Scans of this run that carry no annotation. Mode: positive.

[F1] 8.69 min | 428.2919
135.079 10
151.066 7
172.972 8
196.096 8
214.161 10
221.103 11
226.952 12
233.008 8
249.045 9
255.182 7
298.222 7
302.102 11
347.221 10
350.216 7
356.205 7
359.216 8
361.226 7
378.182 7
385.181 8
387.258 7
396.743 8
397.141 20
397.238 8
409.675 7
411.328 9
415.146 10
425.288 9
428.290 100

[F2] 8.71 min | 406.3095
105.070 22
106.074 8
117.072 7
122.096 13
131.084 7
135.114 7
145.111 8
148.072 7
149.102 11
161.133 8
168.089 7
177.139 7
191.145 10
204.143 8
211.146 7
232.170 7
243.213 9
260.202 7
270.194 11
285.221 15
307.215 16
312.214 8
338.666 9
365.247 8
372.041 7
404.218 9
404.290 100
406.307 22

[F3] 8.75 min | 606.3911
143.085 20
174.090 17
174.153 19
224.138 18
227.957 17
235.204 20
237.110 17
277.178 18
279.197 17
379.392 17
399.170 17
449.186 16
475.160 16
475.229 20
477.266 17
516.296 16
524.724 18
528.300 21
531.235 26
549.253 24
556.414 22
587.440 17
591.266 54
603.429 55
603.912 17
604.390 25
604.514 16
606.393 100

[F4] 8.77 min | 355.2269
70.968 2
111.112 2
116.104 2
118.082 2
129.075 3
134.976 2
137.125 3
161.096 2
177.176 2
178.075 2
201.129 2
207.083 2
249.182 2
255.922 2
257.034 2
261.231 2
279.170 3
287.197 3
311.104 2
311.240 2
313.289 4
325.204 4
330.893 2
331.302 5
332.304 4
338.140 2
353.264 6
355.228 100

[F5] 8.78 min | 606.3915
135.077 33
138.092 32
145.051 34
272.142 40
277.171 37
291.117 38
315.250 32
328.230 32
441.341 32
457.049 42
499.215 36
515.244 33
531.241 55
532.230 33
538.260 32
549.248 42
563.264 32
565.418 36
577.259 35
591.251 95
592.264 52
592.323 35
593.258 35
603.326 45
603.402 49
603.450 64
604.431 51
606.399 100

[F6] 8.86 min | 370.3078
105.066 5
107.085 4
129.069 6
158.961 4
220.920 4
232.969 4
263.155 4
301.221 5
324.053 4
332.829 4
357.079 4
368.344 4
370.309 100

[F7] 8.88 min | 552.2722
121.064 8
133.102 6
135.079 30
136.085 5
144.089 7
146.028 6
149.097 6
161.106 7
210.127 7
235.138 6
239.141 8
240.191 6
255.106 5
264.927 5
267.176 51
268.177 14
311.165 100
312.163 12
314.245 6
337.160 5
392.233 5
405.209 7
487.363 5
496.395 5
549.852 6
550.253 15
550.454 8
552.277 28

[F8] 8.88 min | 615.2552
99.025 7
102.050 7
159.076 7
229.139 8
299.032 7
349.179 9
355.234 8
357.262 6
440.330 6
448.840 8
506.803 6
509.198 6
511.199 8
523.221 7
524.224 6
537.314 6
538.237 7
539.241 100
539.983 6
540.247 36
541.246 8
548.354 8
550.374 7
584.222 10
585.397 7
610.228 6
613.479 8
615.255 37

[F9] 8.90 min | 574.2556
105.066 5
152.145 5
161.136 6
226.957 7
240.922 5
373.276 4
482.301 6
494.556 5
503.403 5
509.245 4
510.245 4
540.355 5
540.858 6
548.634 6
571.367 6
571.442 6
574.256 100

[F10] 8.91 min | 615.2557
105.072 13
161.068 11
241.194 10
337.098 10
339.279 8
346.936 10
364.252 10
435.166 9
441.265 12
492.248 10
510.206 9
519.231 9
526.229 9
539.242 100
539.317 13
540.242 31
541.242 11
575.786 8
582.328 9
583.229 18
583.794 10
584.239 9
584.386 12
599.576 8
600.303 9
612.337 8
612.950 10
615.260 39

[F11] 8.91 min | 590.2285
431.184 7
433.231 4
445.205 4
446.208 3
447.216 9
459.217 8
460.224 14
461.233 20
462.240 4
464.209 4
473.232 8
476.256 3
477.263 3
487.249 4
488.250 3
489.261 5
491.244 3
492.250 8
505.221 11
506.223 4
519.240 6
533.254 100
534.257 37
561.256 7
564.235 8
565.277 7
566.290 3
590.226 13

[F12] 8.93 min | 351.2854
90.972 4
101.055 4
130.129 4
136.116 4
147.123 4
149.131 4
153.165 6
164.149 4
218.180 4
229.160 4
235.186 4
235.207 4
255.228 4
260.177 4
265.183 5
275.105 4
277.188 5
295.198 4
309.121 4
311.142 4
313.294 7
331.299 4
333.278 9
334.279 4
349.188 13
349.269 6
349.339 6
351.288 100

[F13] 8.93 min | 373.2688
149.038 8
167.090 8
197.133 8
227.194 8
277.235 7
290.927 8
293.346 8
306.903 7
342.188 7
354.366 6
355.265 6
371.155 10
371.254 8
371.301 15
373.267 100

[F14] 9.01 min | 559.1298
141.062 1
178.192 1
179.070 1
211.144 1
225.062 2
226.059 1
284.245 1
291.158 1
291.199 1
297.173 1
301.212 19
302.073 1
302.215 2
305.177 1
314.258 1
355.062 2
357.069 1
360.048 1
363.300 1
373.100 2
373.134 1
374.107 1
420.234 1
544.554 1
555.828 1
556.373 1
557.448 1
559.133 100

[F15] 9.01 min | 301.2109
97.107 5
103.094 4
104.079 5
107.085 5
115.076 4
117.096 4
126.136 4
131.108 4
141.985 4
160.145 5
173.150 4
187.174 5
194.162 4
239.234 9
240.169 4
240.240 17
241.248 8
256.256 4
257.248 34
257.930 4
258.252 56
259.258 8
275.257 7
276.257 9
276.874 4
298.309 4
299.317 20
301.210 100

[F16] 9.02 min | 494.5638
204.144 7
219.099 10
223.148 11
237.144 8
238.118 10
239.149 8
270.287 9
276.199 9
279.117 11
302.307 8
368.244 8
380.288 8
405.266 8
410.318 7
422.375 8
457.352 10
474.211 8
474.250 11
477.176 10
479.326 8
492.432 5
492.547 5
494.566 100

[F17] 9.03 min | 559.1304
187.149 1
219.983 1
223.069 1
224.069 1
225.057 1
226.050 1
258.738 1
267.998 1
298.083 1
299.069 1
301.211 47
302.215 12
303.220 2
304.220 1
357.075 1
360.127 1
371.099 1
372.104 1
373.100 1
417.041 1
418.306 1
508.269 1
514.408 1
521.311 1
539.466 1
556.244 2
557.249 1
559.133 100

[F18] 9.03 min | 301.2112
54.069 5
93.859 3
98.065 4
101.095 4
107.089 4
137.135 4
139.146 4
143.090 3
149.131 4
154.133 3
202.186 4
219.205 4
220.214 4
222.227 4
229.230 3
240.240 12
241.244 4
256.103 4
257.248 18
258.250 49
259.176 3
259.255 3
259.875 3
260.264 4
276.258 10
299.295 5
299.319 6
301.211 100

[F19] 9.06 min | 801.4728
123.038 8
301.085 9
489.318 8
491.258 11
492.256 8
519.299 18
520.296 17
525.260 10
551.281 10
552.286 10
588.398 12
591.324 11
614.102 8
631.345 10
673.351 43
674.354 22
713.379 52
714.386 22
715.393 10
730.493 8
731.504 8
783.453 21
784.478 8
784.535 9
785.485 9
786.471 10
799.340 31
801.475 100

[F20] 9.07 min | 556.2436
97.097 5
119.090 7
190.087 5
208.032 5
223.064 9
248.214 5
266.997 9
281.039 11
282.048 7
287.002 8
299.196 6
301.210 100
302.214 25
303.209 7
310.226 6
313.206 9
357.066 7
371.093 16
372.095 12
373.086 7
374.100 9
374.707 5
404.339 6
552.439 7
553.276 10
554.257 7
554.366 6
556.242 21

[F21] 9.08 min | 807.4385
149.074 4
151.076 4
175.094 5
202.117 8
219.101 7
234.091 4
287.165 10
290.117 6
316.199 4
336.229 6
366.237 12
367.252 4
368.195 8
398.227 24
399.233 7
431.186 5
432.201 4
433.196 4
446.171 5
464.190 10
465.192 6
466.181 4
609.311 5
785.500 4
789.430 7
790.429 5
805.500 4
807.439 100

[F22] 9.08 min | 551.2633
135.079 4
162.082 4
171.085 5
223.062 7
257.243 4
295.191 6
311.159 5
315.306 5
328.687 4
331.220 4
371.100 9
404.339 4
412.419 4
435.257 7
436.257 6
448.254 5
449.191 4
461.322 6
463.214 15
464.214 7
507.270 4
508.270 7
521.250 8
521.281 7
522.219 6
548.861 4
549.282 10
551.264 100

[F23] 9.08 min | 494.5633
137.055 6
183.011 9
199.149 7
226.954 7
250.005 5
259.182 11
279.183 7
308.962 8
317.185 7
324.020 7
380.318 7
415.326 6
430.998 6
432.219 11
433.220 6
435.223 7
450.261 8
492.269 9
492.539 6
494.565 100

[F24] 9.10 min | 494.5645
173.143 7
177.131 8
184.115 8
187.081 7
204.112 9
216.945 7
226.966 8
228.092 8
231.087 10
242.282 7
243.279 8
262.014 8
288.914 9
292.964 8
306.286 10
321.233 8
334.290 7
378.149 8
381.298 8
399.278 10
411.705 9
414.270 7
432.228 10
448.259 9
463.287 9
492.267 10
492.563 8
494.563 100

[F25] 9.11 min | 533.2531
105.069 7
136.113 4
147.060 4
158.966 4
218.866 4
242.916 4
304.234 5
365.724 4
373.257 4
397.216 4
423.299 4
463.283 5
474.241 5
476.236 5
483.251 5
489.214 5
491.212 5
496.306 5
500.221 6
501.224 8
505.258 8
506.251 7
515.244 27
516.248 16
517.270 4
531.228 4
531.379 5
533.255 100

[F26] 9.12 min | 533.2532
352.285 1
417.200 1
434.250 2
435.252 4
445.207 1
445.237 1
446.252 3
447.216 4
448.219 1
460.228 1
461.270 3
462.233 1
474.237 6
475.244 2
477.261 2
487.245 2
493.325 2
500.220 2
501.241 1
505.257 2
506.262 2
507.268 5
508.276 2
515.244 4
516.258 1
518.277 1
530.536 1
533.255 100

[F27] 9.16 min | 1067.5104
360.214 1
443.232 1
530.690 1
533.252 43
533.319 1
534.259 19
535.269 100
535.564 1
536.274 39
537.274 6
538.272 2
1067.526 1

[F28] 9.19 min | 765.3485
131.097 8
187.098 7
288.231 11
322.225 15
323.212 7
327.234 11
328.231 7
329.236 6
338.246 6
345.200 6
354.203 6
416.212 7
430.322 8
440.346 7
463.214 7
489.259 7
499.677 6
551.846 6
557.461 7
572.472 7
581.411 7
600.425 7
618.284 15
652.269 12
761.476 10
762.467 8
763.478 8
765.349 100

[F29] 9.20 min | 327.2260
98.092 6
135.117 5
154.130 7
164.157 6
171.143 6
177.161 7
182.161 8
185.180 7
190.016 7
205.092 6
217.194 6
228.215 8
237.226 6
265.255 5
266.252 4
267.268 5
284.120 7
285.272 6
285.333 6
294.283 6
313.204 5
314.110 6
324.327 16
325.237 10
325.279 7
325.327 30
327.227 100

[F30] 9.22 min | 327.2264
127.149 2
129.986 3
135.112 3
153.126 3
173.138 3
177.162 2
190.903 2
199.169 5
210.188 2
213.182 2
237.125 3
248.243 3
265.147 3
265.254 3
266.259 4
267.258 2
270.132 3
284.298 4
285.265 3
286.312 3
295.275 3
302.140 2
324.327 8
325.167 3
325.220 3
325.261 5
325.328 20
327.226 100

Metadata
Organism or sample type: Cyanobacteria
Acquired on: maXis
Preparation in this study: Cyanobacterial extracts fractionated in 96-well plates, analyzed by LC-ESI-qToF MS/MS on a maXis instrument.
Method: LC-ESI-qToF MS/MS, maXis
Title: Cyanobacteria
